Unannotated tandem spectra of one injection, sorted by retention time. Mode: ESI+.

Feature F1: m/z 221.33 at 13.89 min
221.33 100
202.01 57
196.63 31
73.58 16
201.93 16
202.10 15
196.71 12
196.55 9
196.58 8
87.39 6
82.99 6
196.68 5
183.47 4
87.42 4
196.73 3
221.37 3
183.54 3
196.53 3
132.61 3
168.77 3
67.96 2
183.17 2
76.94 2
152.03 2
67.02 2

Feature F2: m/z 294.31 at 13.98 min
221.33 100
202.01 56
294.29 40
196.63 33
202.10 18
201.93 16
73.57 13
196.71 10
196.55 9
196.59 8
196.68 6
73.57 5
82.99 5
196.66 5
196.54 4
87.37 4
87.42 4
87.39 4
183.47 3
87.41 3
82.40 3
89.91 3
145.99 3
260.77 2
147.82 2
275.70 2
89.88 2
81.91 2

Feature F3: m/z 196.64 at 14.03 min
196.63 100
55.33 56
196.56 40
73.57 34
196.59 31
196.72 31
196.68 26
73.58 23
87.39 22
196.51 17
83.00 16
87.37 15
87.41 11
73.58 10
73.58 9
140.44 9
112.09 9
121.69 9
176.96 9
124.01 8
95.89 8
177.01 8
137.83 8
51.06 7
97.02 7

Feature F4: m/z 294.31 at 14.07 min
221.33 100
202.01 57
294.28 47
196.63 31
202.09 18
201.93 17
73.57 13
196.71 9
196.55 9
82.99 6
87.39 6
183.40 4
89.88 3
151.21 3
271.26 3
258.32 2

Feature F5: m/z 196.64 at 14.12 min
196.63 100
55.33 49
73.57 38
196.71 36
196.55 35
196.58 27
87.39 25
73.57 24
82.99 21
87.42 13
196.68 11
183.47 10
87.37 10
175.00 9
192.34 9
153.89 9
147.67 9
196.60 9
72.55 9
83.93 8
63.02 8
106.99 7
71.08 7
122.97 7
53.97 7
112.02 7
66.08 7
196.79 7
54.95 6

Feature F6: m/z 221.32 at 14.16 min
221.33 100
202.01 55
196.64 32
73.56 15
202.10 15
201.93 14
196.56 10
196.72 9
196.59 8
87.39 7
82.99 7
196.68 6
196.54 4
196.74 3
202.36 3
87.37 3
196.51 3
86.48 3
62.83 3
91.25 3
185.96 3
132.99 2
149.95 2
194.23 2

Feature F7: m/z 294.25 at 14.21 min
221.32 100
202.01 55
294.29 41
196.64 34
201.93 16
202.10 16
73.57 12
196.72 10
196.55 10
73.57 9
87.39 7
196.59 7
82.99 6
294.21 4
87.37 4
221.35 4
196.68 3
201.99 3
294.39 3
294.36 3
245.71 3
292.43 3
76.46 3
140.16 3
89.83 3
187.90 3
179.12 3
190.23 2
75.89 2
217.87 2
290.00 2

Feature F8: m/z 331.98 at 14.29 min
221.32 100
202.01 57
294.29 47
196.63 33
331.98 19
202.09 14
201.93 13
196.71 11
196.55 11
196.58 9
294.25 7
294.33 7
87.39 7
196.68 6
82.99 5
87.42 5
312.03 4
183.40 3
196.78 3
183.05 3
129.28 3
296.37 3
288.63 3
294.21 3
178.69 2
219.15 2
216.18 2
141.81 2
226.54 2
103.91 2
85.52 2
150.67 2
326.73 2
241.24 2
241.26 2

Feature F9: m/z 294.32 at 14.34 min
221.32 100
202.01 55
294.27 40
196.63 31
201.93 16
202.10 15
73.57 12
196.71 10
196.55 8
196.59 8
73.57 7
196.68 6
87.39 5
73.56 5
82.99 5
87.37 4
87.42 3
183.05 3
107.29 3
183.72 3
74.00 3
153.87 2
73.56 2
162.65 2
194.93 2
74.10 2

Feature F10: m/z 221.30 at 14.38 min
221.31 100
202.02 58
196.63 32
202.10 17
73.58 16
201.93 15
196.71 10
196.55 9
196.58 8
87.39 7
82.99 6
201.99 4
73.58 4
87.42 4
196.68 4
87.37 4
196.54 4
183.41 4
196.60 3
59.47 3
140.93 3
111.40 3
179.02 3
139.82 3
132.99 3
118.87 2

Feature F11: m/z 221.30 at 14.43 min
221.30 100
202.01 58
196.64 34
73.58 17
201.93 14
202.09 13
196.56 11
196.72 8
82.99 6
87.39 6
201.66 3
182.76 3
196.30 3
109.07 3
130.94 2
125.86 2

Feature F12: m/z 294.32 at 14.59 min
221.33 100
202.01 56
294.31 48
196.64 31
73.58 16
196.72 10
196.56 9
87.39 6
82.99 6
183.48 3
171.28 3
149.09 2
285.76 2
221.26 2
76.01 2

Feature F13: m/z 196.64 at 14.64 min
196.64 100
73.57 55
55.33 55
196.56 37
196.59 29
196.72 27
87.39 25
196.69 23
196.67 16
83.00 15
87.37 11
183.48 10
87.42 10
159.20 9
196.54 9
183.55 9
88.18 8
71.36 8
102.14 7
157.90 7
89.91 7
107.90 7

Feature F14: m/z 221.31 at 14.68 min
221.32 100
202.01 58
196.63 31
73.57 17
201.93 15
202.09 14
196.55 12
196.71 11
196.58 10
87.39 6
196.68 5
82.99 5
196.61 5
183.48 4
87.37 4
61.02 3
55.95 3
141.90 3
136.34 3
67.98 3
74.46 3
77.51 3
85.28 2
144.13 2
78.77 2
141.15 2
205.07 2
82.99 2
133.91 2

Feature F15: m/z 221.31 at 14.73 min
221.31 100
202.01 54
196.63 33
202.09 17
201.93 16
73.58 14
196.55 10
196.71 10
196.59 8
87.39 7
196.68 6
82.99 6
73.58 5
196.67 4
87.37 4
183.42 4
80.10 3
206.43 3
175.70 3
73.56 3
118.71 2
84.95 2

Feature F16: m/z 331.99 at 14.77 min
221.33 100
202.01 58
294.32 42
196.63 33
331.99 17
202.09 16
201.92 15
196.71 9
196.59 8
196.55 7
87.39 6
83.00 6
196.68 6
312.03 4
87.37 3
196.66 3
196.54 3
221.30 3
221.35 3
178.96 3
200.69 3
183.42 3
259.11 3
255.26 3
87.10 3
105.36 3
305.52 2
245.81 2

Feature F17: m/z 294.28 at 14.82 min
221.33 100
202.01 57
294.29 50
196.63 32
73.57 17
202.09 15
201.93 15
196.71 11
196.55 9
196.58 7
83.00 6
87.39 6
196.68 6
196.66 5
196.50 4
87.42 4
221.30 3
87.37 3
183.22 3
294.36 3
158.42 3
288.53 3
124.06 3
205.76 3
91.89 3
136.91 2
93.98 2
103.91 2
84.80 2
259.96 2
194.97 2
100.97 2

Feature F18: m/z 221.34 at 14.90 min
221.33 100
202.01 56
196.63 32
202.09 16
201.93 16
196.55 11
73.58 10
196.58 9
196.71 9
87.39 8
73.57 8
196.68 7
83.00 6
87.42 4
196.51 3
202.36 3
110.99 3
202.05 3
145.31 2
161.13 2
63.91 2
169.20 2
172.44 2
154.11 2
105.22 2
129.14 2
59.60 2
139.82 2
76.07 2
54.92 2
197.16 2

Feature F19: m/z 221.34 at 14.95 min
221.34 100
202.01 57
196.63 33
73.58 12
196.55 9
196.71 9
87.39 7
83.00 5
183.47 3
119.48 3
124.26 3
193.93 3
62.09 2
165.83 2

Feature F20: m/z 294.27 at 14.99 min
221.33 100
202.01 57
294.27 39
196.63 31
201.93 16
202.10 13
73.57 12
196.55 11
196.71 10
196.58 7
196.68 6
87.39 6
83.00 5
87.41 4
140.49 4
201.99 4
183.04 4
87.37 3
183.40 3
183.47 3
73.58 3
119.81 3
110.92 3
170.21 3
196.73 3
121.89 3
234.25 2
78.96 2
132.04 2

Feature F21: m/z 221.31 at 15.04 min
221.31 100
202.01 57
196.63 30
201.93 17
202.09 16
196.71 11
73.57 11
196.55 10
196.58 9
73.57 6
87.39 6
83.00 6
196.50 5
196.68 4
183.05 3
183.48 3
196.73 3
87.41 3
65.44 3
87.38 3
186.91 3
120.75 3
118.11 3
63.09 3
103.86 2
52.96 2
71.96 2
121.00 2
54.93 2
54.92 2

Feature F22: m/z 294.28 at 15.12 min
221.32 100
202.01 57
294.29 47
196.63 29
201.92 16
73.57 15
202.09 14
196.55 10
196.71 8
87.39 7
196.58 7
83.00 5
196.68 5
196.53 4
294.23 4
87.41 4
87.37 4
183.04 3
138.00 3
89.88 3
294.34 3
77.60 3
269.76 3
131.55 2
89.48 2
152.75 2
166.21 2
196.69 2
145.85 2
127.98 2
95.07 2

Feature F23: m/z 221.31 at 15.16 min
221.32 100
202.01 57
196.63 32
73.58 15
196.71 10
196.55 9
87.39 6
83.00 6
183.47 4
71.83 3
192.04 3
92.12 2
58.05 2
109.87 2

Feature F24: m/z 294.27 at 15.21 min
221.32 100
202.01 58
294.31 48
196.63 32
73.58 16
201.92 16
196.71 11
196.55 10
87.39 8
82.99 6
183.47 4
87.42 4
140.49 3
183.03 3
288.18 3
93.03 2
88.07 2
220.77 2

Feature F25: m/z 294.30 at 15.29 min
221.31 100
202.01 57
294.27 44
196.63 33
294.30 15
202.09 14
201.93 14
196.71 11
196.55 9
196.58 8
87.39 7
83.00 6
294.18 6
294.35 6
73.56 5
294.40 3
87.41 3
196.68 3
183.46 3
77.30 3
201.84 3
100.36 3
113.33 3
271.17 2
95.32 2
157.80 2
80.61 2

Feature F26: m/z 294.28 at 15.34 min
221.31 100
202.01 55
294.29 48
196.63 31
202.09 16
73.57 15
201.92 15
196.55 10
196.71 10
196.58 8
87.39 8
294.26 6
196.68 5
82.99 5
87.42 3
183.46 3
173.76 3
87.37 3
87.38 3
98.04 3
145.43 3
84.35 2
88.70 2
128.93 2
103.05 2
206.12 2

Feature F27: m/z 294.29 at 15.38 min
221.32 100
202.01 58
294.29 47
196.63 32
73.57 13
196.55 12
196.71 11
83.00 6
87.39 5
183.40 3
202.66 2
274.29 2
74.03 2
224.95 2
124.88 2

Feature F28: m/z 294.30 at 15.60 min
221.31 100
202.01 55
294.28 48
196.63 32
73.57 17
196.55 12
196.71 10
83.00 7
87.39 6
87.41 4
183.04 3
74.29 3
109.00 2
107.10 2
79.04 2

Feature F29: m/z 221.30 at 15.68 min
221.31 100
202.01 57
196.63 31
73.58 13
196.71 12
196.55 10
87.39 7
83.00 6
183.47 3
140.49 3
86.89 2
79.91 2
95.02 2
71.89 2

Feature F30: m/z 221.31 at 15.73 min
221.31 100
202.01 57
196.63 32
202.09 17
201.93 16
73.57 12
196.71 11
196.55 10
87.39 8
196.58 8
196.68 5
82.99 5
87.37 4
87.42 3
196.73 3
183.47 3
196.79 3
92.09 3
195.87 3
196.53 3
51.72 3
136.25 3
53.20 3
123.14 2
150.90 2
201.96 2
66.06 2
137.00 2
151.12 2
51.99 2

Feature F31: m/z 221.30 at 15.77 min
221.30 100
202.01 56
196.63 31
202.09 17
201.93 15
73.58 12
196.55 11
196.71 11
196.58 8
73.58 7
87.39 6
82.99 5
196.68 5
87.37 4
87.42 4
118.16 3
203.22 3
123.99 3
155.72 3
60.44 3
110.54 3
188.45 2
109.98 2
128.65 2
138.00 2
71.03 2
77.05 2

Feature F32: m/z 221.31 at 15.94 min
221.32 100
202.01 57
196.63 32
73.58 12
196.71 10
196.55 9
87.39 7
82.99 5
173.77 3
183.48 3
80.04 2
219.77 2
174.99 2
117.91 2

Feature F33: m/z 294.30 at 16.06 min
221.32 100
202.01 56
294.29 45
196.63 31
73.57 15
196.71 11
196.55 9
87.39 6
82.99 6
183.48 3
140.26 3
228.66 3
174.20 3
105.10 2
144.87 2
81.89 2

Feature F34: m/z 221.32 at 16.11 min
221.32 100
202.01 57
196.63 31
73.58 13
196.71 11
196.55 11
87.39 7
82.99 7
183.49 3
131.15 3
146.59 3
84.00 3
197.20 3
102.00 2
71.00 2

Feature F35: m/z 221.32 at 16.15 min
221.33 100
202.01 55
196.63 33
73.59 14
196.71 10
196.55 8
87.39 6
83.00 6
212.50 3
89.97 3
68.23 3
183.48 3
203.06 3
71.07 2

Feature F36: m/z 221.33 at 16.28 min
221.33 100
202.01 58
196.63 33
202.09 15
201.92 15
196.71 11
196.55 11
73.57 10
196.58 8
73.57 8
73.57 7
87.39 7
82.99 6
196.68 5
87.41 4
182.70 3
147.69 3
73.56 3
196.79 3
50.02 3
104.80 2
213.33 2
60.02 2
59.92 2
78.08 2
110.96 2
148.06 2
91.91 2
91.90 2

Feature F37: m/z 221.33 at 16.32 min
221.32 100
202.01 55
196.63 32
73.58 13
196.55 10
196.71 10
87.39 6
82.99 5
221.28 3
120.99 3
182.57 3
213.23 3
93.17 3
140.91 2
188.99 2
191.08 2
51.90 2
209.08 2

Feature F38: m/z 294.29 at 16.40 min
221.31 100
202.01 56
294.31 42
196.63 32
202.09 15
201.93 14
196.71 9
196.55 9
196.58 7
87.39 7
82.99 6
196.68 6
221.34 5
87.37 4
71.65 3
83.52 3
183.42 3
221.17 3
202.17 3
138.01 3
198.73 3
183.49 3
131.39 2
171.38 2
196.79 2
171.88 2
129.03 2
196.80 2

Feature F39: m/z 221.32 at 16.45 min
221.32 100
202.01 56
196.64 32
73.56 11
196.56 11
196.72 10
87.39 8
83.00 6
183.56 4
111.75 3
147.11 3
201.23 2
115.08 2
63.93 2
59.92 2
69.02 2

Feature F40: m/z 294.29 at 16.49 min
221.32 100
202.01 56
294.30 41
196.63 33
201.92 17
202.09 16
196.71 11
196.55 11
196.58 9
294.34 7
82.99 6
196.68 5
87.39 5
87.42 4
87.37 4
196.73 3
196.50 3
231.72 3
183.42 3
179.86 3
234.79 3
179.17 3
196.76 3
122.38 3
244.80 3
143.01 3
273.22 2
71.91 2
222.69 2
224.94 2
205.76 2
89.93 2

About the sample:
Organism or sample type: Actinomycetes
Title: T ISH SEVEN STRAIN MODELLING
